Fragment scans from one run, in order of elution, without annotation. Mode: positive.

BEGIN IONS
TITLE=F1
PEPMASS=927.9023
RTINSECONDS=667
133.0827 7
226.9530 17
260.9338 7
268.9841 7
320.8661 7
362.9291 12
388.8503 15
390.9686 8
417.7798 7
456.9112 7
469.3277 11
492.5592 8
494.5617 100
495.5674 39
496.5674 8
498.8919 7
506.4863 7
557.3448 7
565.2570 7
625.8829 8
864.7640 7
926.1038 7
END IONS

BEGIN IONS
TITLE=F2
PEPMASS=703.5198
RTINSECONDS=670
158.9606 18
173.0750 14
205.0812 18
223.1326 13
226.9498 66
235.1283 100
236.1303 17
289.1768 22
347.1823 65
359.2188 30
360.2242 13
362.9253 43
430.9118 78
469.3712 14
498.8974 15
566.8915 19
634.8785 14
657.5043 23
658.4985 18
701.3930 22
701.4976 10
703.5095 62
END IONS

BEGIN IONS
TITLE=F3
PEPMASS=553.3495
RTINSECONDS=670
123.0416 3
209.0216 5
235.1278 4
259.1171 3
263.1607 9
307.2695 3
348.2549 7
349.2797 4
430.3782 3
441.2155 7
442.2128 3
483.2661 4
486.3593 4
488.2705 3
497.2785 100
498.2821 20
499.2864 3
550.6208 5
551.3570 42
551.4293 4
551.6257 6
551.8345 6
END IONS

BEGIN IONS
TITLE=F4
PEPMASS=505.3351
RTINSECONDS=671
184.8878 42
195.2034 36
223.0276 37
252.8782 52
256.2563 46
263.0677 77
293.2787 37
322.8761 39
388.8550 35
437.2387 75
438.2361 56
439.2385 47
460.2341 36
465.3643 72
487.3151 47
488.3283 54
502.3751 48
502.5130 62
503.2862 86
503.3919 46
503.5006 44
505.3291 100
END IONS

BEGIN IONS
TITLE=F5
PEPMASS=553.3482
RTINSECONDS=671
235.1291 12
263.1572 9
264.2658 4
275.2387 4
383.2200 4
385.1610 5
387.1926 4
397.3030 4
414.6620 4
441.2171 10
442.2151 7
492.5619 4
497.2794 100
498.2809 43
499.2882 8
515.2997 4
545.6006 4
550.6249 9
551.3567 45
551.6282 7
551.8391 4
553.3503 5
END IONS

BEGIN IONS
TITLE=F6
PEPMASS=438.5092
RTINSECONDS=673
133.1287 81
195.1259 70
214.2459 79
226.2526 65
228.0284 74
267.0457 72
304.9655 100
313.1169 75
315.1451 95
331.1725 81
362.2195 65
365.2637 61
369.1883 74
370.1909 65
399.2570 75
407.2181 93
425.3975 79
END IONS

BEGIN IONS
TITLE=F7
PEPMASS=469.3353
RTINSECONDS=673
129.9863 4
197.9818 4
226.9484 19
242.2548 4
244.0828 5
253.3037 5
265.9631 18
276.1176 5
329.1618 5
352.8042 4
371.1680 4
383.1788 5
428.2675 4
450.4681 5
455.3305 4
466.4496 4
466.4824 5
466.5323 10
467.2535 8
467.3296 6
467.5406 6
469.3284 100
END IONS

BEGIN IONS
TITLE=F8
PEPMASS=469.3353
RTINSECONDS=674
105.0734 34
109.1018 43
129.9864 47
177.1656 31
203.0670 41
226.9513 99
252.8853 41
265.9612 100
270.3174 34
272.0840 39
287.1419 34
295.1666 33
316.1807 37
379.7982 32
400.9522 35
403.6908 50
423.3795 36
425.2736 32
448.4420 42
466.5442 68
467.2482 38
467.5310 66
END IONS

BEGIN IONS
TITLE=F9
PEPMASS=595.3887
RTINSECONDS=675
158.9608 7
184.8871 9
190.1095 9
192.1318 9
226.9465 12
243.1318 9
249.1236 8
282.3094 7
286.0233 8
287.9114 8
311.2912 13
315.2011 7
346.7895 8
362.9214 8
497.2798 10
525.2791 20
525.3589 8
526.2839 10
526.9476 7
563.3230 8
593.3589 8
595.3814 100
END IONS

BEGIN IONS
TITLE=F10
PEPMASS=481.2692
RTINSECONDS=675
157.0627 30
205.1940 20
228.2324 23
253.0784 28
256.2641 38
256.2928 23
257.2667 55
270.3141 23
311.9306 20
325.3448 20
341.3541 26
375.1927 21
384.3655 23
421.1791 30
440.9796 20
441.2388 23
441.2952 100
442.3030 47
446.3624 27
461.4102 26
475.5436 21
479.2050 24
END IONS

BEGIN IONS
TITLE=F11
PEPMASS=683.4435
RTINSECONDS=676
150.1562 68
226.9894 78
253.2092 68
275.2189 95
276.2237 78
289.2304 96
301.1080 80
305.2739 67
315.2497 99
331.2542 100
359.2803 71
360.2922 76
381.4137 68
383.3286 68
430.9947 82
510.8763 69
520.0408 68
557.4246 68
574.5281 72
597.4283 82
641.6507 68
680.6050 100
END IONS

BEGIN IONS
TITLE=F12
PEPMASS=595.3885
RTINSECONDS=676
158.9975 59
184.9239 60
200.9958 39
226.9934 100
256.3139 40
275.2420 44
283.3149 42
308.3664 42
325.0239 42
362.9922 66
363.0321 44
363.2597 40
388.9260 61
389.1298 54
389.9312 46
393.0188 44
415.2919 41
431.0010 85
525.3840 92
558.6655 64
593.4528 59
593.5021 52
END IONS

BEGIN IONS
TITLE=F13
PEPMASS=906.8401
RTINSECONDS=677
199.0140 10
226.9937 100
228.0011 14
266.0046 14
289.3403 10
294.9162 11
294.9986 11
388.9099 9
430.9904 10
469.4182 10
471.0024 12
494.6643 19
566.9874 24
570.5512 11
635.0057 24
702.9943 14
771.0062 11
837.8416 12
875.6948 11
903.7401 49
904.7416 15
904.8185 11
END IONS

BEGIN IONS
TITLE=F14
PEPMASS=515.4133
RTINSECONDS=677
91.0281 11
135.0591 10
192.2092 10
193.1925 96
194.1962 20
215.2050 10
227.0394 25
237.1995 100
238.2069 13
243.0214 13
244.0316 13
282.9948 11
330.9927 10
363.0786 12
398.4532 10
475.0947 11
485.4950 13
512.4481 10
513.0082 10
513.5035 32
513.5754 23
513.6098 11
END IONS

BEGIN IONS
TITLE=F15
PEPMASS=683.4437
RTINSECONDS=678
135.1354 55
150.1756 48
159.0227 69
172.1827 44
212.2134 45
227.0395 100
233.2472 42
235.2581 47
236.2208 65
315.3220 88
326.9957 43
359.3497 50
360.3570 69
361.3706 65
363.0689 54
445.3546 45
496.0345 56
613.5582 81
613.6088 48
614.5786 52
664.2464 50
679.6855 43
END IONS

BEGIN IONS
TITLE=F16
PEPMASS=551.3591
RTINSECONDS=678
108.0096 35
130.0356 42
156.1297 24
210.1999 30
235.2214 24
244.1743 25
261.0607 24
363.3113 24
385.3584 25
394.3828 27
423.3638 24
465.7215 25
480.4466 28
481.4445 100
482.4492 56
492.7459 26
522.4553 25
548.7844 43
549.0764 27
549.4337 24
549.5548 40
549.5767 45
END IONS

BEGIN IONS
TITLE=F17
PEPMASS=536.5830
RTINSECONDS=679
102.1076 27
130.0087 53
198.0128 25
230.1360 25
235.1759 25
266.0111 89
267.0269 26
277.2700 26
284.3477 100
285.3539 30
289.2997 27
319.3717 25
334.0060 28
347.2524 28
367.1967 27
433.2787 26
453.8731 26
459.0316 26
468.4055 36
469.4194 99
470.0266 27
510.5209 26
END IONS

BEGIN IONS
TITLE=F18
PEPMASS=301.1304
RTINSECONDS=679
183.1014 42
184.9260 100
222.8391 59
226.2782 51
252.9274 52
258.3254 35
283.2311 35
299.1631 42
299.2435 41
END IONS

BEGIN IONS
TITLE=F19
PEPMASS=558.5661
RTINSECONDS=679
123.1252 43
158.9936 35
185.1568 38
199.0224 46
224.1126 32
226.9867 33
291.9430 38
349.2582 40
352.9663 41
354.9540 32
356.9594 35
362.9992 36
371.2470 38
402.0192 32
405.9398 35
503.4284 60
504.4362 40
518.6256 32
556.4272 33
556.4568 100
556.6461 33
558.5711 33
END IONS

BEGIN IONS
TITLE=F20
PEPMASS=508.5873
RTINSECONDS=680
125.0809 15
172.1486 28
210.1591 18
215.1310 14
225.1836 19
226.9973 12
297.2211 12
315.2199 12
317.1843 13
319.2757 14
362.3384 17
402.4703 15
413.3662 13
437.3197 19
441.3888 26
464.3734 12
466.4825 13
469.4227 100
470.4179 43
471.4287 13
497.9215 13
505.4107 12
END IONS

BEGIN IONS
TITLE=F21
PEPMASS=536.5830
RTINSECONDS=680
129.9881 37
156.0716 18
162.8545 22
170.1865 17
226.9487 35
233.0959 17
256.2651 17
265.9637 52
284.2944 100
285.3033 22
296.9851 18
328.2448 18
340.3634 19
362.9224 26
366.2186 20
401.9395 26
469.3298 36
493.5491 27
507.3062 24
533.8600 18
534.3392 19
534.5571 22
END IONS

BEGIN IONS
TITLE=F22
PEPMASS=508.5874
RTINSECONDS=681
116.0506 12
139.0769 10
173.1253 11
191.9967 10
215.0835 10
299.9958 18
318.0095 13
324.8999 9
351.2093 9
362.2682 11
374.1527 9
421.2242 10
422.2256 11
429.4663 11
438.2414 12
443.3049 11
469.3262 55
470.3298 21
480.5194 10
505.5370 9
506.5735 14
508.5806 100
END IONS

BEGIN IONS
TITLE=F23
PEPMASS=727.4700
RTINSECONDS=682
93.0661 24
161.1014 27
177.0489 24
193.2007 26
197.0008 26
219.1009 26
226.9536 100
227.9555 27
271.8703 31
279.1943 24
320.8618 48
321.8644 25
323.1582 27
358.3123 24
437.1798 35
525.2609 25
557.3433 36
593.3344 26
683.4210 25
685.4393 49
686.4375 31
694.9365 28
END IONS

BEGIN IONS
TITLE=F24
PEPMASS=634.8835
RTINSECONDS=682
155.0660 11
158.9629 40
195.0641 11
207.1742 10
221.1114 12
226.9498 86
227.9585 19
247.1691 10
289.1754 10
294.9343 13
362.9276 100
373.2441 10
401.9327 15
419.2366 11
430.9118 91
470.3716 12
488.2127 11
498.8941 13
566.9086 13
569.3143 13
633.1023 26
633.3795 13
END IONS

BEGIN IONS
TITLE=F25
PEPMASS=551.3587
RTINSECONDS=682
125.0587 8
145.8704 7
162.0070 7
165.1251 25
169.1545 8
170.0720 10
199.0846 8
209.0375 14
215.0948 9
271.1521 14
345.2478 8
345.8915 7
406.3138 8
421.9182 7
426.1929 8
481.2580 16
482.2720 12
503.2566 8
508.5523 11
548.3542 7
549.4462 7
551.3544 100
END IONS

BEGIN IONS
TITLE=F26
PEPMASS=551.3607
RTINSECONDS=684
130.1625 9
142.1616 8
165.1254 33
227.9470 10
243.0731 8
244.0803 13
256.2707 7
265.9642 7
301.9137 8
319.1855 9
322.3473 7
329.2567 7
345.2337 7
385.2403 10
407.4025 10
481.2654 16
482.5244 8
483.2527 9
517.9409 10
545.3209 8
548.3270 7
551.3560 100
END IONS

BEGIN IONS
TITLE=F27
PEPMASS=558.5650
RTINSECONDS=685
203.0961 9
207.0406 8
265.9675 10
294.9352 9
295.1027 8
297.1473 9
315.1987 10
317.0636 8
319.1295 8
333.2336 10
353.9010 10
362.1557 10
369.1913 12
393.2043 8
420.8091 9
428.9317 9
469.3074 11
481.5056 9
493.1263 8
541.3698 10
555.3561 9
558.5577 100
END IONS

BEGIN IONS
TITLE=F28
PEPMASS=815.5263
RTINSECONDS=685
142.0860 30
158.9671 30
199.0351 28
226.9495 100
283.1303 34
286.3139 29
335.2166 29
363.9305 36
375.9424 32
379.9237 39
400.3840 31
430.9077 31
471.3361 31
491.3424 34
492.3002 32
565.8646 29
679.4188 30
745.5767 29
765.6131 32
774.0176 32
811.6801 29
812.5082 36
END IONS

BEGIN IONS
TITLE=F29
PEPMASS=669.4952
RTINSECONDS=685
136.1171 19
158.9642 17
226.9502 48
265.9639 27
283.2614 15
310.2923 10
311.9247 11
315.1493 12
344.2296 9
347.2627 16
362.9243 33
401.9322 12
408.2357 11
430.9169 36
465.2160 11
469.9197 18
620.9899 9
646.9467 14
663.4780 9
666.4022 15
667.4025 58
669.4911 100
END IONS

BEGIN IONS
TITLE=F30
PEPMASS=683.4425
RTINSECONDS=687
150.1213 9
153.1070 6
158.9640 5
176.0705 6
226.9552 9
231.1339 5
273.1058 6
275.1422 5
281.1167 5
282.0524 6
286.3027 6
288.1696 7
323.9174 6
342.1708 6
343.0180 6
358.2059 12
429.0862 7
430.0884 6
640.5024 5
671.2596 5
681.3967 7
683.4360 100
END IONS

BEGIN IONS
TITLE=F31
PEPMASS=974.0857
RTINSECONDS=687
200.9510 8
226.9515 56
265.9604 7
359.8891 6
362.9205 25
363.9315 10
420.8820 7
430.9046 18
438.5084 11
441.3031 19
492.5469 6
494.5641 100
495.5671 37
496.5709 10
498.8918 12
566.8934 6
634.8676 7
702.8546 14
770.8503 16
838.8388 8
904.5591 6
971.6326 7
END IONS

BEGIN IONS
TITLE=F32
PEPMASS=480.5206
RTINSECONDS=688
141.1263 19
159.1673 21
167.0310 18
226.9480 29
228.2315 79
229.2370 20
254.3020 22
256.2623 100
257.2639 59
258.2975 18
284.2960 48
373.2175 23
441.2995 37
442.2968 46
445.2754 20
459.7740 25
477.2382 22
477.2791 26
478.3911 35
478.5018 33
478.7344 27
478.9173 27
END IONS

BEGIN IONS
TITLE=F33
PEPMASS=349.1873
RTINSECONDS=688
216.9320 5
303.0417 4
305.9730 5
329.1358 4
330.9690 6
346.2102 4
346.8141 4
347.1218 13
347.1656 14
347.2552 3
349.1830 100
END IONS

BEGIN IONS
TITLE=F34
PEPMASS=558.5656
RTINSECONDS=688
151.0698 42
187.0511 33
216.9185 68
218.9165 38
221.1323 39
226.9479 100
227.9587 36
235.1361 41
284.9639 44
344.2281 38
352.9006 84
357.0215 40
367.4190 35
369.1851 37
455.3125 38
488.7849 43
492.7973 42
499.2600 42
500.3368 38
515.3096 38
526.4907 38
555.3040 51
END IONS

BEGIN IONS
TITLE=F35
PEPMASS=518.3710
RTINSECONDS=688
93.0681 8
137.0912 10
159.1146 8
212.1097 15
226.8932 11
235.1300 8
237.1025 9
243.9393 11
256.2544 8
270.3240 8
329.2398 26
330.2447 9
368.1175 8
379.9222 9
423.0845 9
450.9488 8
477.3332 9
515.5403 10
515.7639 8
516.3770 11
516.5099 15
518.3653 100
END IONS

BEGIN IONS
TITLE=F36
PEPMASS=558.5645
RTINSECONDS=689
122.0987 13
158.9693 9
172.1056 6
203.0927 9
204.1037 7
216.9206 7
226.9535 8
264.1297 8
278.2049 7
311.1721 9
340.3535 7
345.2412 7
361.3069 6
441.2769 7
481.5123 7
507.7595 6
555.2959 9
555.4418 7
555.8285 8
556.3051 11
556.3543 10
558.5580 100
END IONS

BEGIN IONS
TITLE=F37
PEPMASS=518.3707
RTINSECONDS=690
135.1224 16
158.9632 13
187.1439 12
209.0409 11
212.1039 38
226.9505 21
251.2551 12
256.2644 13
318.2370 13
329.2423 86
343.2213 12
438.8887 13
441.2881 13
448.1391 14
457.1752 15
477.3022 12
480.5048 12
515.3896 12
516.3144 14
516.3716 19
516.5042 22
518.3629 100
END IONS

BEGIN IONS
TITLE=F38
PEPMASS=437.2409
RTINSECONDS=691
199.0936 4
232.9847 5
239.1884 4
252.8745 6
265.9733 4
298.3279 4
299.0468 4
300.9946 4
325.1478 5
329.1760 5
333.0366 4
367.0725 7
378.2139 6
394.4040 4
405.6971 5
418.2643 4
434.2064 4
434.3764 7
434.9034 5
435.2241 7
435.2853 4
437.2346 100
END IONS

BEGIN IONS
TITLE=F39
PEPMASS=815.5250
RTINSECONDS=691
226.9500 100
249.1867 32
282.1759 31
323.3093 30
353.9001 36
358.8333 27
363.2806 30
388.8466 45
393.2073 29
404.9398 29
507.2797 29
523.3998 29
534.5320 29
536.5632 31
547.0561 31
627.8715 27
627.9613 29
680.4291 35
730.9550 29
812.5468 39
813.4255 28
813.6979 29
END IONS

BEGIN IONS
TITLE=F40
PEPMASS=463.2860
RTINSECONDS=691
121.0695 7
158.9644 25
183.0660 7
190.9696 7
226.9517 68
228.1364 7
267.1692 8
278.0721 8
294.9484 10
337.1571 7
393.0297 7
393.2068 11
419.3134 12
431.3454 8
441.2560 7
444.1119 7
444.2796 20
460.3123 12
460.4536 15
461.2945 7
461.4490 7
463.2861 100
END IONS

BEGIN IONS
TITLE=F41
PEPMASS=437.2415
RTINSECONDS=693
67.0601 10
149.0198 7
171.0238 6
184.8840 8
187.0868 7
198.9504 6
214.2614 7
263.1118 6
285.0753 7
293.0984 8
300.9670 7
320.8619 20
346.7554 6
370.9378 6
371.1579 7
395.0842 8
424.4455 6
434.2811 14
435.1318 6
435.2195 22
435.2688 8
437.2353 100
END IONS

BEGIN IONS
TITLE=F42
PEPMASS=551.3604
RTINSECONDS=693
142.0560 31
187.1086 38
193.0822 38
199.0982 37
200.1284 32
213.0163 32
216.9148 33
243.1135 33
290.3552 32
343.1646 35
451.2708 52
472.9437 43
474.3514 40
481.2646 100
482.2636 36
483.3474 54
485.2545 36
486.2853 31
492.5552 38
503.2579 33
520.4172 31
549.3770 31
END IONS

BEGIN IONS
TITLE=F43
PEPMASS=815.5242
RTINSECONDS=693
121.0629 42
156.1389 44
174.0301 40
226.9487 56
235.1243 46
311.9134 44
365.2483 49
377.2161 41
406.9529 49
421.2982 57
437.2767 43
446.8929 53
459.8943 42
494.5637 100
499.8971 42
535.2706 45
540.8964 49
554.8530 44
739.6170 41
743.4759 43
785.9777 48
812.0639 49
END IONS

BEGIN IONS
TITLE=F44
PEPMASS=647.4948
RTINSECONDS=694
138.0329 12
139.0338 9
226.9524 12
235.1265 12
247.1210 12
265.9717 9
293.1807 8
296.1496 9
348.2957 9
351.2661 9
407.2751 11
426.2592 10
428.2033 10
481.2701 9
518.3937 33
519.4055 12
559.3979 39
560.4070 39
629.4754 22
630.4824 10
645.4686 9
647.4894 100
END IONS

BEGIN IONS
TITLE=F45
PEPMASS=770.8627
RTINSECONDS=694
148.1127 8
158.9635 19
160.9657 9
208.1444 7
226.9512 100
248.2142 8
265.9738 9
283.2640 7
327.1468 7
339.1414 8
362.9272 16
401.9362 8
430.9146 35
458.3087 7
498.9018 29
500.8951 10
566.8889 25
634.8679 16
701.3936 7
702.8663 15
749.4858 8
767.5252 12
END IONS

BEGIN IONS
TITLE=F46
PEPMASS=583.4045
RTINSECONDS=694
201.0533 8
235.1307 100
235.9096 7
236.1317 30
249.1432 10
254.2814 7
320.2253 10
338.1451 6
460.3562 7
481.5445 7
525.3582 14
526.3539 8
536.5756 67
537.5786 50
538.5790 10
539.5833 10
551.3169 7
580.3519 13
580.6343 8
581.2068 6
581.3715 12
581.4379 35
END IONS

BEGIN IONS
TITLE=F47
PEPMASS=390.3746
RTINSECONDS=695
91.0519 73
120.9843 100
158.9564 79
159.1126 87
184.8871 65
206.1165 92
206.9001 69
252.2219 88
252.8787 96
290.1047 75
313.1383 85
320.8596 75
325.0586 81
351.0088 75
371.2325 88
375.3558 67
388.0824 81
END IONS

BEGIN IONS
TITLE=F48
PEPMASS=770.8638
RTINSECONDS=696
126.1121 11
158.9633 28
203.1530 12
208.1477 13
226.9503 100
227.9539 17
265.9678 20
288.1998 12
294.9414 14
362.9233 34
363.9422 13
430.9128 29
488.3255 11
498.9052 58
499.9018 12
566.8914 41
568.8944 25
605.9116 15
609.5030 11
634.8795 54
702.8583 22
767.6858 16
END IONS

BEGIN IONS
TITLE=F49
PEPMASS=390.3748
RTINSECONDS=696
149.0212 43
167.0318 27
184.8916 29
254.8780 25
256.9603 24
257.0752 27
320.8601 28
323.1601 27
327.2121 30
371.0157 34
373.2886 34
388.2281 22
390.3714 100
END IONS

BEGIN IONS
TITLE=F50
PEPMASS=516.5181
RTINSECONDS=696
131.0726 43
188.0196 31
226.9494 100
227.9569 37
231.0836 30
242.2803 30
242.9264 44
268.3034 34
270.9734 33
328.2967 30
330.8439 35
359.1890 32
429.1795 30
441.2800 37
476.2819 28
477.3036 45
485.2999 42
489.3023 35
513.5359 32
514.2443 32
514.5433 63
514.8284 35
END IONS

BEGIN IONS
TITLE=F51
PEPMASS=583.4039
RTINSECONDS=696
106.9530 8
156.1369 7
158.9612 7
171.0608 7
175.9552 7
235.1303 11
270.1583 7
309.9912 8
362.9283 14
372.2204 7
520.5369 7
536.5766 100
537.5828 34
538.5839 12
551.3418 10
563.4578 7
580.3592 15
580.6348 17
581.3126 14
581.3584 11
581.4412 27
581.6399 20
END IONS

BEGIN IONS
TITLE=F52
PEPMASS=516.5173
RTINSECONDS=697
51.0030 5
139.1381 5
158.9724 4
223.1290 5
226.9487 7
243.9369 8
265.9604 5
279.9139 6
294.9311 5
310.2285 5
310.9135 5
347.0780 5
362.9280 5
407.2060 6
453.2984 5
485.7852 6
513.0023 5
513.3795 7
514.3078 5
514.4278 5
514.5294 9
516.5132 100
END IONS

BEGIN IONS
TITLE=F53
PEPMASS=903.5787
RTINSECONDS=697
211.2076 11
226.9482 100
243.1446 7
294.9364 7
305.0934 8
355.0732 8
362.9234 21
398.2673 8
430.9181 15
441.9714 8
476.2346 7
494.5273 8
494.5604 7
498.9038 11
502.4993 8
566.8933 21
634.8787 12
635.8636 7
702.8630 10
782.7449 7
839.5216 7
882.2466 8
END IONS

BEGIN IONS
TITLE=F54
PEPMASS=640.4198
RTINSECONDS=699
108.0802 100
111.0438 53
135.0057 59
167.0748 49
171.0627 50
176.1367 51
189.0901 52
219.0960 47
233.1102 71
254.2673 49
258.1410 46
271.1591 57
283.2533 63
338.1553 50
357.1159 58
487.2509 58
504.9153 49
569.3220 72
637.4375 73
637.5481 48
638.4341 57
638.4781 76
END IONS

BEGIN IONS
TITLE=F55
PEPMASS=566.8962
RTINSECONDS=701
122.0966 8
129.9876 8
158.9640 30
226.9511 97
227.9537 12
265.9649 10
294.9395 28
362.9265 100
363.9280 9
430.9136 88
492.5485 8
497.8390 8
498.8964 8
522.5582 11
523.5571 10
536.5725 11
563.3381 10
564.4346 10
564.5751 10
564.6084 10
565.3348 29
565.3699 26
END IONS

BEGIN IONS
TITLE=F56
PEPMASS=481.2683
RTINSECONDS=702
166.0835 73
205.0814 100
215.0955 54
226.9515 60
243.9442 60
256.2644 59
260.1245 61
278.1021 57
280.9982 51
305.2568 55
315.1592 50
343.1846 50
369.7773 64
391.1894 50
404.2435 65
413.2711 65
420.6980 59
440.4372 61
441.2946 93
442.2965 86
478.2742 66
479.2473 60
END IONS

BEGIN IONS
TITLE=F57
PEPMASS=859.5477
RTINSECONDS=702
158.9625 14
165.0157 11
176.0154 9
226.9524 28
245.2408 11
266.9611 8
362.9288 15
388.8586 8
390.0172 8
401.9357 12
430.9201 11
443.2965 8
489.0280 10
494.5657 10
495.5812 15
527.2227 9
530.2981 8
582.7761 10
741.5345 9
823.5554 12
857.4740 12
859.5416 100
END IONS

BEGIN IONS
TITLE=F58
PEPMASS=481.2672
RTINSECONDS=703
141.1646 4
205.0874 8
209.0355 10
226.9517 5
247.9352 4
261.1466 4
288.7774 4
298.3044 4
314.0758 4
315.1455 4
339.2586 4
397.1446 4
403.3640 4
441.2968 31
442.2997 10
451.2292 4
464.5105 4
474.2914 5
478.2824 6
478.3263 4
478.5016 5
481.2613 100
END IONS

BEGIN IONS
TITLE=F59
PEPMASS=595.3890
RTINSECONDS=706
133.0822 47
158.9595 100
183.0977 55
184.8956 46
225.1393 46
226.9504 85
247.9182 56
255.9364 65
320.8612 55
340.3391 48
362.9222 66
430.9074 77
436.2600 59
468.5115 48
509.2628 60
512.8380 48
525.2849 93
525.8275 67
526.2866 87
564.2194 61
592.3693 48
593.2754 73
END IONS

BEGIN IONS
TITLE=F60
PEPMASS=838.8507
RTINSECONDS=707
158.9628 15
165.0987 8
173.0754 12
226.9488 100
242.2838 8
282.2674 8
306.8629 8
362.9223 23
380.2303 9
430.9072 15
475.3279 8
498.9012 15
500.8904 10
533.3506 9
566.8801 36
587.5280 8
634.8733 21
702.8506 25
703.8836 12
771.4836 14
773.4894 11
790.2625 8
END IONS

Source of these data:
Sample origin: Cyanobacteria
MS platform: maXis
Preparation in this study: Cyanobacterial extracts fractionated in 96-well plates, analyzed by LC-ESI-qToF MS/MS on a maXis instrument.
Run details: method: LC-ESI-qToF MS/MS, maXis
Study: Cyanobacteria
